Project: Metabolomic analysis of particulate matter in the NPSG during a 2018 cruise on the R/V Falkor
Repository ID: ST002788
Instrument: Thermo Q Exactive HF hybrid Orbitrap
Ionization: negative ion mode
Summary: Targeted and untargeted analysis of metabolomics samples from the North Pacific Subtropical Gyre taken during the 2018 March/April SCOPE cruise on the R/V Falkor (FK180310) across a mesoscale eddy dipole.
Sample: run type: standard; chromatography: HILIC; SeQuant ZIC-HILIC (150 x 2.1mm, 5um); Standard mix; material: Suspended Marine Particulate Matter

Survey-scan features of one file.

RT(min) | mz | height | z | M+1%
12.67 | 118.040 | 5.5e5 | - | -
12.67 | 134.035 | 5.1e5 | - | -
12.67 | 123.055 | 4.3e5 | - | -
12.67 | 144.056 | 2.4e5 | - | -
12.67 | 137.035 | 1.9e5 | - | -
12.67 | 210.078 | 1.6e5 | - | -
12.67 | 99.019 | 1.5e5 | - | -
12.67 | 89.013 | 1.2e5 | - | -
12.69 | 185.082 | 1.5e5 | - | -
12.69 | 61.010 | 1.2e5 | - | -
12.70 | 93.008 | 2.2e5 | - | -
12.70 | 69.008 | 1.2e5 | - | -
12.70 | 108.055 | 1.2e5 | - | -
12.70 | 80.011 | 1.1e5 | - | -
12.70 | 105.959 | 8.2e4 | - | -
12.72 | 166.054 | 1.2e5 | - | -
12.72 | 127.896 | 1.0e5 | - | -
12.73 | 100.039 | 1.2e5 | - | -
12.75 | 61.027 | 2.9e5 | - | -
12.76 | 115.039 | 1.4e5 | - | -
12.76 | 89.023 | 8.7e4 | - | -
12.78 | 207.953 | 1.2e5 | - | -
12.79 | 61.017 | 5.7e5 | - | -
12.79 | 562.874 | 1.2e5 | - | -
12.79 | 164.046 | 1.1e5 | - | -
12.79 | 174.078 | 8.4e4 | - | -
12.81 | 122.035 | 5.3e5 | - | -
12.81 | 135.944 | 4.2e5 | - | -
12.81 | 134.071 | 1.7e5 | - | -
12.81 | 96.008 | 1.1e5 | - | -
12.81 | 78.918 | 1.0e5 | - | -
12.81 | 156.942 | 9.2e4 | - | -
12.82 | 60.967 | 3.6e5 | - | -
12.82 | 227.330 | 1.8e5 | - | -
12.82 | 60.979 | 1.4e5 | - | -
12.82 | 94.963 | 1.1e5 | - | -
12.84 | 108.019 | 2.9e5 | - | -
12.84 | 104.024 | 1.3e5 | - | -
12.84 | 96.910 | 9.5e4 | - | -
12.84 | 140.045 | 8.7e4 | - | -
